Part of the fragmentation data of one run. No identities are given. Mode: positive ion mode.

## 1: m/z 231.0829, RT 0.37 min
88.041 64
116.076 74
127.041 55
143.078 52
164.905 77
166.086 57
193.053 62
201.972 62
209.010 64
217.049 74
218.031 55
221.788 62
229.034 55
231.083 999

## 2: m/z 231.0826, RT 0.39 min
121.106 81
126.067 113
131.091 66
139.079 69
142.087 72
152.071 69
154.024 104
184.108 119
186.025 89
189.005 81
209.045 69
215.103 75
229.155 125
231.084 999

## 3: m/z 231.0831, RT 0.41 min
101.018 60
129.006 39
141.106 58
142.083 58
173.087 39
177.009 51
191.002 210
200.019 45
201.981 53
206.993 76
211.987 78
212.088 49
212.138 45
231.083 999

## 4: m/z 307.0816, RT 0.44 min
76.042 270
84.044 256
127.047 142
130.050 999
140.015 189
162.004 151
169.066 147
173.127 204
179.048 246
211.070 151
231.040 464
261.961 180
267.053 199
279.052 156

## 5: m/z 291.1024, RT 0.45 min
85.102 104
97.016 116
111.047 112
127.037 135
142.089 93
144.094 112
151.038 135
180.074 116
181.080 112
193.041 154
201.072 135
274.092 501
289.083 104
291.104 999

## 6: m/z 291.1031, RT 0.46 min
110.021 121
116.067 501
128.066 121
146.082 110
151.037 102
170.044 102
221.028 121
233.009 102
274.094 545
276.150 124
283.070 132
289.063 128
289.091 227
291.106 999

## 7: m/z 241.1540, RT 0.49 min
88.048 79
115.034 72
144.102 76
161.024 62
164.074 161
164.997 66
174.015 105
178.087 82
194.081 66
197.108 108
204.001 69
209.025 76
218.055 66
241.155 999

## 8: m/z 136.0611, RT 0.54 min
81.069 80
82.073 74
99.080 49
105.044 52
107.035 66
113.034 100
117.094 66
126.048 92
132.994 63
136.062 999

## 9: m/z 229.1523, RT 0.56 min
96.078 69
130.051 65
142.066 155
142.087 180
152.089 83
154.941 101
159.971 130
166.046 87
168.922 87
185.119 148
194.092 90
200.971 90
204.974 166
229.155 999

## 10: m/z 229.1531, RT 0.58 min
99.043 74
106.940 89
114.076 67
124.077 74
135.997 74
142.086 96
148.973 85
162.015 117
165.038 85
206.066 113
207.029 78
210.157 78
227.105 113
229.154 999

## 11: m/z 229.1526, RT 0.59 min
98.967 57
113.021 68
124.074 90
135.114 41
139.025 72
148.016 83
159.965 72
170.110 83
182.040 53
193.132 113
207.051 177
211.124 90
214.111 102
229.153 999

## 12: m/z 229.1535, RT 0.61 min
123.037 90
124.065 110
127.072 261
141.066 90
143.029 98
150.059 90
170.079 102
178.996 184
181.948 135
185.034 94
186.084 167
195.142 69
207.052 404
229.151 999

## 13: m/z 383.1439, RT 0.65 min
130.063 274
145.084 177
158.058 279
160.081 177
169.078 242
175.087 190
177.051 172
200.071 172
217.092 307
221.091 288
263.103 330
322.130 321
365.131 260
383.146 999

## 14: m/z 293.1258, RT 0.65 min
82.070 134
124.951 95
146.081 241
171.031 126
188.086 99
189.043 426
207.053 999
214.070 115
219.087 118
231.088 103
232.079 190
274.088 573
291.108 130
293.123 122

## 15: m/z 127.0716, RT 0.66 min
83.052 65
84.081 373
84.964 92
109.031 154
109.062 184
127.071 999

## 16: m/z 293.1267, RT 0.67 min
83.050 140
84.962 364
85.054 182
117.026 165
142.085 343
146.079 140
156.958 140
179.059 144
188.088 233
189.039 406
207.055 347
274.089 999
275.095 135
293.127 144

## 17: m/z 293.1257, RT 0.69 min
83.049 105
100.075 105
110.059 116
142.087 195
154.085 113
188.090 440
197.054 195
199.028 143
207.053 402
225.067 146
232.073 150
260.051 120
274.089 999
275.097 274

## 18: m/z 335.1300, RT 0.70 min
83.055 71
144.103 62
145.052 59
156.035 57
182.049 49
202.069 57
219.047 42
227.050 49
243.070 101
246.981 59
250.038 86
333.066 76
333.108 86
335.129 999

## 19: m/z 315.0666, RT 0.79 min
83.048 73
90.064 71
121.030 71
151.090 150
197.041 71
233.031 353
249.117 82
270.014 76
274.075 71
281.098 85
296.073 76
303.891 79
304.916 88
315.067 999

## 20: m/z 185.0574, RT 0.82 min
86.095 106
90.949 79
126.010 513
127.013 65
131.968 79
134.962 58
142.956 175
148.974 86
158.148 62
160.971 164
162.007 79
168.035 62
170.016 116
185.058 999

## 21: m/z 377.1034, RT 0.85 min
128.917 130
136.057 466
137.063 130
157.050 101
176.034 101
177.053 106
214.075 106
214.125 106
249.074 110
291.107 101
307.858 173
333.111 144
334.119 144
377.103 999

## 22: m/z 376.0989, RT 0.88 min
129.040 84
129.100 114
136.062 999
137.050 84
151.039 151
152.063 77
185.079 81
219.107 121
220.025 99
286.021 84
304.076 110
333.112 173
374.186 84
376.101 503

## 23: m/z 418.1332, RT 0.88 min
136.076 154
140.997 163
145.032 135
152.072 443
153.089 159
170.079 103
177.050 117
196.006 121
231.027 131
247.035 145
315.076 107
375.064 112
379.067 159
418.132 999

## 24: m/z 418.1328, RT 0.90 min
108.078 149
117.036 128
121.029 178
134.058 124
150.052 194
170.084 140
177.053 272
212.086 136
217.122 173
273.057 140
290.845 124
317.045 128
374.137 260
418.133 999

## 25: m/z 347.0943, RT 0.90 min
85.028 116
121.030 154
169.060 87
179.039 116
194.093 77
211.005 179
213.161 92
247.208 140
256.972 106
283.026 77
294.020 121
320.104 106
333.304 106
347.090 999

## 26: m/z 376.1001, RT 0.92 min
85.028 97
129.101 132
136.060 999
188.076 82
195.046 91
213.076 88
281.070 122
293.037 129
329.108 104
333.112 157
335.160 94
338.867 88
374.137 85
376.101 528

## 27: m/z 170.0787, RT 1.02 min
104.961 67
123.044 61
124.024 47
125.058 102
142.084 146
145.962 47
146.029 67
152.068 64
159.054 73
161.999 70
170.081 999

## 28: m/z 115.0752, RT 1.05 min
93.033 56
97.064 591
115.072 999

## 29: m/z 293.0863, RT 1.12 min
83.049 999
84.051 92
115.006 85
118.031 659
121.104 119
130.061 184
131.049 109
131.070 85
141.016 95
147.044 143
149.084 143
175.023 173
214.992 112
215.053 187

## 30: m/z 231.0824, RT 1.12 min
85.031 103
88.039 59
158.024 257
159.115 66
160.974 73
170.087 121
173.076 77
175.971 70
191.965 92
210.080 70
213.042 129
231.084 999

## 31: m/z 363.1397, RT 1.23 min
86.033 283
105.033 74
129.102 74
151.039 214
160.017 85
202.148 74
260.103 216
275.106 140
278.112 999
279.119 76
304.088 428
361.113 253
361.219 69
363.136 400

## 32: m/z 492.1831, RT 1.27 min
97.027 98
217.089 117
243.108 101
260.104 273
278.109 218
279.123 127
286.078 192
311.044 130
407.154 250
408.157 124
409.165 94
433.132 127
441.137 150
492.184 999

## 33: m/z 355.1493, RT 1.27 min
110.059 68
119.050 72
146.033 69
147.042 999
164.067 226
177.051 83
182.080 368
189.055 71
217.048 300
219.074 84
229.047 71
249.054 89
293.064 80
355.148 91

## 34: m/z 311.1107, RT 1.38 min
83.048 731
91.053 999
92.056 217
145.052 113
177.055 240
177.091 115
189.052 95
191.068 180
203.071 140
204.075 101
207.061 150
275.081 102
309.149 99
311.109 544

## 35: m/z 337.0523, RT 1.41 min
105.026 40
106.036 42
119.045 38
147.044 114
152.070 153
157.086 58
164.068 131
182.084 78
215.015 78
303.132 162
308.014 47
319.050 62
335.143 41
337.052 999

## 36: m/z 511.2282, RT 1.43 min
105.032 70
147.045 54
150.108 59
160.072 299
177.055 98
227.090 57
246.083 132
275.052 74
303.165 78
359.102 75
363.161 142
509.198 88
509.292 65
511.229 999

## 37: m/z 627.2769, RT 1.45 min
97.027 61
119.057 69
120.089 65
145.059 73
147.045 63
160.074 156
251.131 63
345.130 101
424.103 75
441.678 71
506.571 87
625.211 75
625.320 69
627.274 999

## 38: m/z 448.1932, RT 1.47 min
89.059 115
99.048 104
133.086 225
145.045 91
177.052 121
249.135 93
259.115 232
267.141 436
283.172 427
284.179 117
301.137 163
302.126 249
393.101 132
448.193 999

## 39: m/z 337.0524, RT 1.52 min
82.066 36
85.027 50
105.035 60
131.030 36
147.042 59
147.064 33
148.042 45
173.047 42
182.112 38
183.069 36
188.069 132
215.016 39
260.134 38
337.052 999

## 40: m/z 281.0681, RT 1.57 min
87.027 153
105.035 587
106.041 140
120.086 77
177.025 67
177.055 999
178.064 201
179.059 137
220.102 70
225.067 64
234.127 80
234.996 67
252.114 121
263.095 77

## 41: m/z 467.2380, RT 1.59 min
81.070 64
83.049 119
109.028 123
151.113 87
160.078 153
166.089 98
191.119 100
220.096 78
267.077 91
286.117 68
304.139 70
429.180 83
465.192 157
467.241 999

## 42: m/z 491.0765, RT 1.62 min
99.042 250
105.033 270
123.046 260
177.054 774
205.123 295
221.007 230
243.087 270
246.140 230
311.164 260
312.172 345
334.041 999
423.007 460
442.011 255
488.211 325

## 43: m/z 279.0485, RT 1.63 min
105.031 999
131.064 68
133.100 115
145.022 85
148.031 115
150.087 111
157.099 98
159.041 119
165.083 136
177.051 77
193.001 123
215.057 68
277.148 85
277.210 123

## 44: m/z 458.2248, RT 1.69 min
87.043 112
89.060 51
103.038 107
131.062 62
133.084 99
145.048 58
147.066 75
164.070 59
177.050 51
205.049 53
281.053 54
405.180 109
441.197 53
458.221 999

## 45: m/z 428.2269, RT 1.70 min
107.077 95
127.032 79
128.070 304
142.085 115
150.072 289
151.080 170
167.069 106
177.055 128
180.028 161
188.091 999
295.110 408
393.194 77
411.216 82
428.226 906

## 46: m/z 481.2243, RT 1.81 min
93.069 196
149.094 917
167.074 205
167.108 552
260.095 192
263.050 192
311.146 999
329.157 324
364.149 265
386.077 246
443.104 182
463.172 255
479.195 260
479.237 255

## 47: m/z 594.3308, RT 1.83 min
295.059 357
307.061 248
325.069 701
337.070 561
355.079 338
379.080 313
409.091 307
415.252 567
439.099 273
457.111 702
475.121 431
559.142 399
577.154 999
594.332 366

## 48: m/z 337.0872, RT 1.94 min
119.048 108
145.027 100
163.039 122
177.052 75
183.109 75
193.045 80
204.024 94
227.078 69
243.102 78
257.104 69
271.090 83
289.070 75
317.111 80
337.088 999

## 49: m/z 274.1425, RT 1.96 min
99.008 110
109.039 95
144.082 143
172.072 448
188.071 129
190.088 92
193.037 118
202.084 320
226.083 176
233.045 103
256.137 220
257.071 143
263.889 132
274.146 999

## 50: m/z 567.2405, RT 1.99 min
177.057 81
230.098 86
259.119 707
260.125 152
277.132 79
302.125 240
421.172 123
439.185 221
481.204 999
482.209 196
483.212 112
564.261 200
565.252 101
567.241 976

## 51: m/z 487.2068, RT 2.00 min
124.120 159
129.050 150
145.050 189
153.074 253
175.108 236
176.067 532
207.065 219
221.123 223
225.154 167
239.128 159
317.114 219
431.192 154
485.165 163
487.204 999

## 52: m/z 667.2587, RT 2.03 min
103.032 170
177.054 276
231.050 178
252.083 194
259.108 166
305.083 182
319.082 162
319.126 422
320.135 257
337.101 158
337.138 999
341.178 269
341.205 178
582.134 158

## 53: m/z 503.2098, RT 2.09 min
122.107 67
149.097 95
163.063 71
175.034 156
207.063 999
208.069 143
208.108 85
337.107 76
341.133 71
369.113 133
455.183 92
500.199 104
501.192 140
503.214 994

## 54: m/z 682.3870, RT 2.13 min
89.058 403
133.088 321
140.065 236
177.111 360
259.112 306
301.116 472
319.129 899
325.076 271
337.142 453
415.250 666
503.308 604
504.306 232
680.331 999
682.392 561

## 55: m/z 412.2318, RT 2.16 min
85.026 195
105.015 92
128.070 365
134.003 100
145.047 168
148.060 110
149.094 223
167.109 87
188.090 999
191.078 137
307.127 103
366.118 163
394.128 103
410.105 689

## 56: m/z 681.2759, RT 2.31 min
204.069 167
259.106 721
260.107 121
301.119 794
302.117 193
313.115 143
319.129 999
320.129 186
337.137 927
338.139 220
345.139 121
346.065 186
361.091 601
663.274 111

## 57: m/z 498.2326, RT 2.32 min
93.068 62
134.056 84
151.042 62
151.104 68
152.070 137
170.080 237
172.076 89
188.087 60
195.134 62
315.102 68
480.227 127
495.184 108
496.165 180
498.231 999

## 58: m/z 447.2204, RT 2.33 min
85.027 205
121.103 339
127.038 196
131.047 552
139.108 180
149.095 522
167.104 543
179.107 276
275.093 205
293.102 426
293.138 443
311.149 999
312.155 222
329.154 339

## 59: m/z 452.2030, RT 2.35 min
127.041 170
136.073 184
145.047 249
146.059 238
165.055 180
167.107 292
169.120 209
182.074 184
260.104 180
311.148 454
408.683 256
429.196 263
436.148 166
452.196 999

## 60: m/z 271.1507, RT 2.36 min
107.083 15
138.095 16
149.056 17
149.096 12
168.054 12
177.062 27
181.008 14
191.023 14
211.044 28
229.079 21
247.044 16
251.098 23
252.088 33
271.151 999

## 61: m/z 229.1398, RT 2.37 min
109.061 78
117.059 74
124.076 109
127.038 104
148.083 82
149.090 248
152.063 135
167.067 96
173.013 109
175.042 122
175.091 126
213.087 126
219.013 135
229.141 999

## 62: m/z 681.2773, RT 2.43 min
204.064 100
206.080 65
259.108 384
260.112 57
301.118 624
302.123 131
313.115 68
319.128 685
320.131 119
335.126 54
337.138 999
338.141 184
345.145 92
663.262 115

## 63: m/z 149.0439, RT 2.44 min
75.026 73
93.043 59
107.084 67
133.013 255
134.017 141
149.043 999

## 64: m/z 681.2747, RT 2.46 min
204.063 227
207.069 146
259.105 506
283.096 144
301.112 441
302.125 160
304.054 142
319.127 999
320.133 164
337.141 538
338.139 232
495.189 142
526.219 475
527.225 137

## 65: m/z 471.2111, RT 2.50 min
83.048 71
106.028 63
149.094 99
160.073 81
163.115 77
207.069 77
227.164 104
279.107 69
297.156 73
303.091 65
437.234 73
469.168 61
469.211 65
471.211 999

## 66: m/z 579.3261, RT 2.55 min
160.070 93
271.061 69
313.070 610
314.072 126
337.083 112
367.077 65
415.103 89
433.126 84
457.109 88
543.286 73
576.304 65
577.157 206
577.345 72
579.325 999

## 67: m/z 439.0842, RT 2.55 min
127.035 104
139.049 128
151.113 338
187.072 123
188.066 111
243.161 153
249.062 113
321.057 106
352.055 126
363.065 101
407.062 410
437.140 101
437.226 104
439.080 999

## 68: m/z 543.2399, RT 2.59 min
130.076 106
137.051 122
175.036 117
207.138 152
287.020 95
289.053 190
361.300 109
457.237 160
499.216 133
499.250 95
540.282 100
541.218 247
541.259 252
543.239 999

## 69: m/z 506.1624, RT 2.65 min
121.027 137
121.065 232
133.066 135
133.099 120
137.129 87
177.054 277
227.103 100
258.111 999
260.121 95
299.122 95
301.113 95
503.245 174
504.251 122
504.293 120

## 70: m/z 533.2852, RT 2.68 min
89.060 106
103.076 257
123.112 59
133.085 243
147.101 228
149.098 50
160.072 72
177.111 210
206.038 52
221.136 70
271.057 51
517.322 999
518.324 164
533.282 607

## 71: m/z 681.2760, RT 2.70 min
162.064 85
206.081 88
229.094 82
259.105 546
301.116 740
319.127 768
320.132 262
321.130 130
337.139 999
338.142 262
345.133 101
351.137 129
377.083 116
663.260 164

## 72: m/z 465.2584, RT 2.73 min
120.043 21
144.049 30
149.096 20
160.075 155
161.080 19
167.104 19
201.184 45
261.160 26
301.069 84
319.109 20
325.115 22
420.196 34
421.192 24
465.258 999

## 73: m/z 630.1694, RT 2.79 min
85.028 84
129.055 149
153.017 212
177.052 124
195.025 72
263.050 71
303.085 999
304.089 248
431.130 94
449.142 311
465.142 210
476.110 281
611.192 84
630.168 138

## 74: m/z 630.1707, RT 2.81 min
85.029 67
129.055 88
147.065 66
153.019 168
177.053 149
303.085 999
304.089 148
345.097 102
449.140 222
465.140 174
466.143 67
476.111 198
477.118 98
611.200 109

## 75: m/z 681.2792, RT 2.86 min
177.052 134
207.064 127
215.082 119
259.108 602
260.112 159
300.120 165
301.118 821
302.119 127
319.127 999
320.133 193
337.140 726
338.140 171
345.143 207
664.288 107

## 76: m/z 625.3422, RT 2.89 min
81.068 114
121.101 92
145.049 127
151.111 210
161.098 119
173.130 92
189.151 114
277.101 104
287.235 117
305.247 307
317.063 999
318.071 190
323.258 218
361.305 112

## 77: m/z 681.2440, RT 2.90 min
127.040 152
145.047 228
207.060 187
250.186 137
289.100 143
297.148 140
319.123 137
319.142 169
337.139 158
362.072 158
374.145 166
377.085 999
378.085 175
679.294 143

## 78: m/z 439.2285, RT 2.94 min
121.101 49
137.126 54
181.080 55
201.036 87
203.055 75
205.048 63
238.013 60
252.148 54
291.091 60
291.142 46
362.076 63
397.178 51
437.234 66
439.229 999

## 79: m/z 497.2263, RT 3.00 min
129.066 39
131.047 112
146.066 40
160.074 209
166.049 54
211.167 45
290.115 91
299.254 40
331.057 37
453.214 41
456.227 35
494.255 48
495.191 43
497.226 999

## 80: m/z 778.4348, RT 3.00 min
130.064 26
192.110 39
195.105 29
237.133 59
244.106 24
254.158 30
306.193 33
334.196 28
662.380 35
690.371 33
733.416 24
750.444 25
761.397 30
778.437 999

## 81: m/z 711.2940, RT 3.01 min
177.056 366
207.064 289
313.121 348
325.112 325
341.144 294
353.112 312
398.143 244
475.170 249
522.219 479
554.251 999
555.253 289
615.235 393
647.257 384
693.260 249

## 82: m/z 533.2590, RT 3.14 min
85.025 135
119.084 101
127.038 173
177.053 195
251.129 103
271.061 101
314.077 107
335.223 92
360.083 96
375.107 999
376.104 197
393.097 116
501.151 92
533.254 173

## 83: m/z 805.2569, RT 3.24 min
149.097 107
197.071 97
207.062 97
240.073 95
253.086 225
255.062 100
270.087 371
271.086 102
283.096 341
285.090 95
329.100 999
330.108 147
331.105 105
497.147 165

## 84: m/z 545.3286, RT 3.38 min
203.048 67
205.120 70
217.154 78
225.118 60
231.105 57
236.172 57
295.111 57
363.235 73
498.495 65
511.323 62
542.232 135
543.238 57
543.322 453
545.332 999

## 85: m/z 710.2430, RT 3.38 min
160.122 178
207.062 441
261.177 178
293.091 272
324.107 183
326.137 178
353.110 300
413.170 192
425.092 174
522.239 192
528.144 188
554.253 999
555.244 202
666.291 183

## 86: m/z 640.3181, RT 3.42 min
145.051 32
171.114 36
207.068 51
207.135 67
245.051 38
250.095 74
281.174 999
282.180 245
316.056 109
331.081 261
332.081 45
483.224 125
637.174 81
638.185 36

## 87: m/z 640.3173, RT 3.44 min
85.027 244
121.097 292
207.063 160
281.172 992
282.178 372
316.055 445
331.080 999
332.086 328
332.126 142
399.160 150
441.705 164
480.668 182
483.227 182
637.166 186

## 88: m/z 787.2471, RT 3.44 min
151.040 127
153.019 202
207.070 139
237.056 155
252.074 158
279.070 141
311.090 999
312.093 220
313.081 190
355.083 127
479.133 563
480.145 158
783.405 130
785.448 350

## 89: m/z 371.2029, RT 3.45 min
135.118 51
145.065 64
169.083 55
175.039 62
187.105 69
195.145 48
225.144 48
250.055 57
263.106 53
267.086 53
273.070 51
347.100 62
352.105 71
371.202 999

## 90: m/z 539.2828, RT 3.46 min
151.076 177
161.130 177
168.109 124
177.047 200
253.181 128
262.101 170
323.241 143
341.254 132
369.144 124
395.225 124
411.110 121
453.959 132
537.227 177
539.281 999

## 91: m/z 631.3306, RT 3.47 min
145.071 72
175.041 102
289.057 108
334.183 68
363.253 121
365.247 76
383.279 82
545.321 82
557.149 76
585.308 72
588.340 102
629.272 119
629.314 248
631.328 999

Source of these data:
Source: Citrus sinensis
Instrument: maXis 4G
Material: leaf
Extract: ethanol (100%)
Project: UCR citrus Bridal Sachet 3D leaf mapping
